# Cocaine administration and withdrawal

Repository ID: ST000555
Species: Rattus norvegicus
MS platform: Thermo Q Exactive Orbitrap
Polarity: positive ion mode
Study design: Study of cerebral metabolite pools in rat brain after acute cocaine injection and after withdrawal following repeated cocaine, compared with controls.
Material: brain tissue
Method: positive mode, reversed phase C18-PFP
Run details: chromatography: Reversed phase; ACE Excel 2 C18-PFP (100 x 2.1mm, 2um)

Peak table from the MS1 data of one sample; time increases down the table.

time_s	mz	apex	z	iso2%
148	794.3	1.1e5	-	-
148	240.9	1.0e5	1	-
148	259.2	4.6e4	-	-
148	713.4	4.2e4	-	-
148	609.4	3.0e4	-	-
148	683.4	2.9e4	-	-
149	194.1	8.2e4	-	-
149	314.1	6.9e4	-	-
149	794.8	5.9e4	-	-
149	654.8	5.4e4	-	-
149	537.3	5.2e4	-	-
149	494.8	3.8e4	-	-
149	576.6	3.0e4	-	-
149	509.3	2.9e4	-	-
149	489.2	2.7e4	-	-
149	545.3	2.6e4	-	-
149	361.2	5.9e4	-	-
149	426.1	4.7e4	-	-
149	495.3	2.8e4	-	-
149	253.1	2.5e4	-	-
149	439.4	2.5e4	-	-
149	95.3	7.9e4	-	-
149	360.2	4.7e4	-	-
149	761.7	4.4e4	-	-
149	220.0	3.1e4	-	-
149	659.0	2.7e4	-	-
150	457.1	6.4e4	-	-
150	720.4	2.6e4	1	-
150	719.2	2.4e4	-	-
150	218.1	5.2e4	-	-
150	456.2	4.8e4	-	-
150	438.2	4.8e4	-	-
150	578.0	3.4e4	-	-
150	636.4	3.3e4	-	-
150	330.1	2.9e4	-	-
151	366.7	3.7e4	-	-
151	488.4	3.7e4	-	-
151	234.0	2.9e4	-	-
151	181.0	9.8e4	-	-
151	983.4	4.9e4	-	-
151	398.2	4.0e4	-	-
151	720.7	3.9e4	-	-
151	460.1	3.2e4	-	-
151	162.1	3.0e4	-	-
151	307.2	2.8e4	-	-
151	534.8	2.7e4	-	-
151	662.5	2.4e4	-	-
152	458.3	3.3e4	-	-
152	348.2	4.1e4	-	-
152	796.7	3.5e4	-	-
152	213.0	3.3e4	-	-
152	143.2	2.8e4	-	-
152	295.1	2.8e4	-	-
152	213.9	5.5e4	-	-
152	179.2	5.3e4	-	-
152	305.1	4.6e4	-	-
152	777.5	4.2e4	1	-
152	519.8	3.5e4	-	-
152	647.8	2.7e4	-	-
152	161.1	2.5e4	-	-
152	316.2	2.5e4	-	-
153	414.1	6.0e4	-	-
153	754.4	2.9e4	-	-
153	284.2	2.6e4	-	-
153	737.1	1.0e5	1	-
153	300.1	5.4e4	-	-
153	554.2	3.8e4	-	-
153	299.1	3.5e4	-	-
153	322.3	3.4e4	-	-
153	301.1	3.0e4	-	-
154	591.9	1.2e5	-	-
154	364.2	1.1e5	-	-
154	357.4	1.0e5	-	-
154	449.8	7.6e4	-	-
154	472.8	7.1e4	-	-
154	249.2	6.1e4	-	-
154	544.1	4.9e4	-	-
154	648.6	4.6e4	-	-
154	633.6	4.4e4	-	-
154	635.6	4.0e4	1	-
154	649.8	3.7e4	-	-
154	436.6	3.7e4	-	-
154	626.7	3.2e4	1	-
154	708.8	3.0e4	-	-
154	960.3	3.0e4	-	-
154	620.0	2.7e4	-	-
154	475.6	2.6e4	-	-
154	382.1	2.5e4	-	-
154	656.0	2.4e4	-	-
154	550.4	2.4e4	-	-
154	448.6	1.0e5	-	-
154	365.8	9.9e4	-	-
154	445.9	9.8e4	-	-
154	151.2	9.4e4	-	-
154	541.8	9.3e4	-	-
154	443.9	8.4e4	-	-
154	390.1	7.7e4	-	-
154	334.9	7.6e4	-	-
154	362.2	6.4e4	-	-
154	192.2	6.3e4	-	-
154	431.5	6.3e4	-	-
154	439.1	6.3e4	-	-
154	440.0	5.9e4	-	-
154	635.1	5.8e4	1	24
154	452.7	5.7e4	-	-
154	558.8	4.9e4	1	-
154	441.0	4.9e4	-	-
154	581.7	4.5e4	-	-
154	437.9	4.0e4	-	-
154	435.8	3.8e4	-	-
154	618.4	3.7e4	-	-
154	334.2	3.6e4	-	-
154	640.9	3.5e4	-	-
154	639.8	3.4e4	-	-
154	693.3	3.3e4	-	-
154	759.7	3.3e4	-	-
154	664.8	3.2e4	-	-
154	632.8	3.2e4	-	-
154	675.7	3.1e4	-	-
154	722.3	3.1e4	-	-
154	405.1	2.6e4	-	-
154	741.4	2.5e4	-	-
154	434.9	2.4e4	-	-
154	585.7	8.6e4	1	-
154	418.2	6.9e4	1	16
154	645.7	6.6e4	1	-
154	190.2	5.6e4	-	-
154	579.1	4.8e4	1	-
154	542.4	4.7e4	-	-
154	775.0	3.9e4	-	-
154	389.1	3.7e4	-	-
154	607.4	3.6e4	-	-
154	530.1	3.4e4	-	-
154	555.1	3.3e4	-	-
154	221.2	3.3e4	-	-
154	556.9	3.2e4	-	-
154	450.4	3.0e4	-	-
154	686.1	2.9e4	-	-
154	935.6	2.8e4	-	-
154	507.2	2.7e4	-	-
154	285.1	2.7e4	-	-
154	272.0	2.6e4	-	-
154	715.2	2.6e4	-	-
154	971.6	2.5e4	-	-
155	573.8	1.2e5	1	-
155	167.2	8.7e4	-	-
155	474.8	8.4e4	-	-
155	375.1	7.7e4	-	-
155	582.9	5.1e4	-	-
155	575.6	5.0e4	-	-
155	596.4	4.8e4	-	-
155	637.9	4.6e4	-	-
155	688.0	4.3e4	-	-
155	604.6	3.5e4	-	-
155	572.9	3.5e4	-	-
155	813.8	3.1e4	-	-
155	176.2	2.6e4	-	-
155	564.1	2.4e4	-	-
155	596.9	6.4e4	-	-
155	590.0	6.1e4	-	-
155	689.1	5.5e4	-	-
155	588.9	5.0e4	-	-
155	560.9	4.0e4	-	-
155	652.8	3.4e4	-	-
155	265.2	2.5e4	-	-
155	774.1	2.5e4	-	-
155	230.2	2.4e4	-	-
155	757.3	2.4e4	-	-
156	605.5	8.0e4	-	-
156	110.2	7.6e4	-	-
156	618.9	6.1e4	-	-
156	622.9	5.9e4	1	-
156	602.9	5.5e4	1	-
156	570.6	5.5e4	1	-
156	384.2	5.1e4	-	-
156	615.7	4.9e4	-	-
156	644.0	4.8e4	-	-
156	616.8	4.3e4	-	-
156	595.2	3.9e4	-	-
156	714.4	3.4e4	-	-
156	689.4	3.4e4	-	-
156	455.7	3.0e4	-	-
156	651.6	2.8e4	-	-
156	887.0	2.7e4	-	-
156	457.1	2.6e4	-	-
156	729.1	2.4e4	-	-
156	606.9	1.0e5	-	-
156	576.8	9.8e4	-	-
156	367.1	8.9e4	-	-
156	390.3	8.8e4	-	-
156	706.6	6.2e4	1	-
156	206.1	5.4e4	-	-
156	609.0	5.2e4	1	-
156	245.1	4.7e4	-	-
156	614.8	4.0e4	-	-
156	431.1	4.0e4	-	-
156	644.9	3.5e4	-	-
156	791.0	3.4e4	1	-
156	681.5	3.1e4	-	-
156	621.8	2.9e4	-	-
156	653.9	2.8e4	-	-
156	291.3	2.8e4	-	-
156	853.9	2.8e4	-	-
156	765.0	2.7e4	-	-
156	701.4	2.7e4	-	-
156	721.1	2.6e4	-	-
157	592.2	1.2e5	-	-
157	583.8	9.9e4	-	-
157	399.0	8.1e4	-	-
157	217.1	7.1e4	-	-
157	316.0	6.2e4	-	-
157	591.5	5.3e4	-	-
157	200.4	4.8e4	-	-
157	302.1	4.7e4	-	-
157	748.3	3.7e4	-	-
157	541.3	3.6e4	-	-
157	713.2	3.1e4	-	-
157	854.3	3.1e4	1	-
157	325.2	3.0e4	-	-
157	423.2	2.9e4	-	-
157	776.3	2.4e4	-	-
157	611.9	9.8e4	1	-
157	393.2	7.4e4	1	-
157	785.1	7.2e4	-	-
157	401.0	6.5e4	-	-
157	908.6	4.6e4	-	-
157	814.7	4.3e4	-	-
157	216.2	3.8e4	-	-
157	318.9	3.5e4	-	-
157	287.1	2.9e4	-	-
157	608.3	2.8e4	-	-
157	158.2	3.7e4	-	-
157	400.0	3.6e4	-	-
157	568.3	3.1e4	-	-
157	528.1	2.6e4	-	-
158	610.8	5.0e4	-	-
158	762.9	4.1e4	-	-
158	712.3	3.9e4	-	-
158	427.4	3.6e4	-	-
158	551.1	3.6e4	-	-
158	486.2	2.8e4	-	-
158	442.9	2.8e4	-	-
158	321.0	2.7e4	-	-
158	312.3	4.9e4	-	-
158	623.1	4.9e4	-	-
158	536.2	3.1e4	-	-
158	333.3	2.8e4	-	-
158	772.4	2.8e4	-	-
158	313.2	2.8e4	-	-
158	625.1	2.5e4	-	-
158	622.4	2.4e4	-	-
158	893.3	2.4e4	-	-
159	311.3	6.4e4	-	-
159	194.1	4.6e4	-	-
159	402.9	4.4e4	-	-
159	442.1	4.0e4	-	-
159	499.3	2.8e4	-	-
159	514.8	2.8e4	-	-
159	459.9	2.5e4	1	-
159	327.2	5.2e4	1	29
159	569.8	3.9e4	-	-
159	559.2	2.7e4	-	-
159	900.0	2.7e4	-	-
159	349.2	5.1e4	-	-
159	720.1	3.8e4	-	-
159	212.9	3.3e4	-	-
159	929.9	3.2e4	-	-
159	793.9	3.2e4	-	-
160	181.0	9.3e4	-	-
160	595.8	8.9e4	-	-
160	580.2	7.2e4	-	-
160	724.8	2.7e4	-	-
160	476.7	2.5e4	-	-
160	295.2	1.0e5	1	12
160	209.1	4.7e4	-	-
160	794.5	3.9e4	-	-
160	210.0	3.2e4	-	-
160	910.9	2.6e4	-	-
160	174.1	2.6e4	-	-
160	582.1	2.5e4	-	-
161	529.7	1.1e5	-	-
161	705.6	8.6e4	1	-
161	518.0	3.8e4	1	-
161	547.7	3.6e4	-	-
161	502.4	7.7e4	-	-
161	670.9	7.4e4	1	-
161	224.1	3.8e4	-	-
161	668.8	3.5e4	-	-
161	530.2	2.8e4	-	-
161	729.7	2.8e4	-	-
161	403.2	5.3e4	-	-
161	199.0	4.6e4	-	-
161	503.6	4.2e4	-	-
161	490.3	4.0e4	-	-
161	404.2	3.1e4	-	-
161	975.7	3.0e4	-	-
161	474.5	2.5e4	-	-
161	711.4	2.5e4	-	-
161	270.1	2.5e4	-	-
161	523.8	2.4e4	-	-
162	391.1	9.1e4	-	-
162	503.3	6.2e4	-	-
162	165.0	3.5e4	-	-
162	550.7	3.1e4	-	-
162	834.8	2.6e4	-	-
162	535.7	2.4e4	-	-
162	392.3	1.0e5	-	-
162	529.1	1.0e5	-	-
162	447.4	5.9e4	-	-
162	212.2	5.4e4	-	-
162	672.7	4.1e4	-	-
162	733.9	4.1e4	-	-
162	565.6	3.7e4	-	-
162	542.0	3.6e4	-	-
162	152.2	3.2e4	-	-
162	446.3	3.0e4	-	-
162	603.2	2.9e4	-	-
162	381.1	2.6e4	-	-
162	543.2	2.4e4	-	-
163	771.0	7.9e4	-	-
163	674.2	5.7e4	-	-
163	267.4	5.1e4	-	-
163	673.2	3.6e4	-	-
163	273.2	2.6e4	-	-
163	99.1	2.6e4	-	-
163	770.0	2.5e4	-	-
163	451.9	7.9e4	1	-
163	611.8	4.9e4	-	-
163	446.7	3.6e4	-	-
163	83.0	2.9e4	-	-
163	851.7	2.7e4	-	-
163	976.6	2.6e4	1	-
163	584.1	2.4e4	-	-
163	724.1	1.1e5	-	-
163	704.8	8.6e4	-	-
163	699.9	7.1e4	-	-
163	898.5	6.8e4	-	-
163	525.8	6.6e4	-	-
163	939.7	5.1e4	-	-
163	423.4	4.9e4	-	-
163	593.5	4.9e4	-	-
163	368.8	4.9e4	-	-
163	460.9	4.6e4	1	-
163	932.6	3.4e4	-	-
163	229.2	3.1e4	-	-
163	741.1	3.1e4	-	-
163	722.3	3.0e4	-	-
163	369.8	2.9e4	-	-
163	869.8	2.8e4	-	-
163	764.8	2.8e4	-	-
163	778.9	2.6e4	-	-
164	367.9	1.1e5	-	-
164	230.6	6.3e4	-	-
164	349.9	5.6e4	-	-
164	939.2	5.1e4	-	-
164	156.2	4.6e4	-	-
164	890.9	4.2e4	-	-
164	258.9	4.2e4	-	-
164	232.2	3.7e4	-	-
164	415.8	3.2e4	-	-
164	256.3	2.9e4	-	-
164	613.7	2.5e4	-	-
164	350.9	1.2e5	1	-
164	154.2	1.2e5	-	-
164	231.5	1.0e5	-	-
164	348.9	5.2e4	-	-
164	367.2	5.2e4	-	-
164	736.1	5.1e4	-	-
164	312.9	4.9e4	-	-
164	330.9	3.9e4	-	-
164	994.7	3.6e4	1	-
165	259.9	7.8e4	-	-
165	931.7	7.7e4	-	-
165	836.8	4.1e4	1	-
165	466.3	3.8e4	-	-
165	352.8	3.7e4	-	-
165	735.2	3.4e4	-	-
165	387.0	3.2e4	-	-
165	868.4	2.8e4	-	-
165	863.0	2.6e4	-	-
165	658.3	5.8e4	-	-
165	438.0	5.3e4	-	-
165	714.3	3.9e4	-	-
165	865.9	3.2e4	-	-
165	919.4	3.2e4	-	-
165	937.7	3.1e4	-	-
165	719.5	3.0e4	-	-
165	706.2	2.8e4	-	-
165	881.7	2.7e4	-	-
165	888.5	2.6e4	-	-
165	887.7	2.4e4	-	-
165	315.9	2.4e4	-	-
165	701.1	2.4e4	-	-
165	573.3	5.9e4	-	-
165	692.9	5.7e4	-	-
165	709.8	4.4e4	-	-
165	869.1	3.2e4	-	-
165	754.0	3.1e4	-	-
165	730.8	2.5e4	-	-
165	810.1	2.5e4	-	-
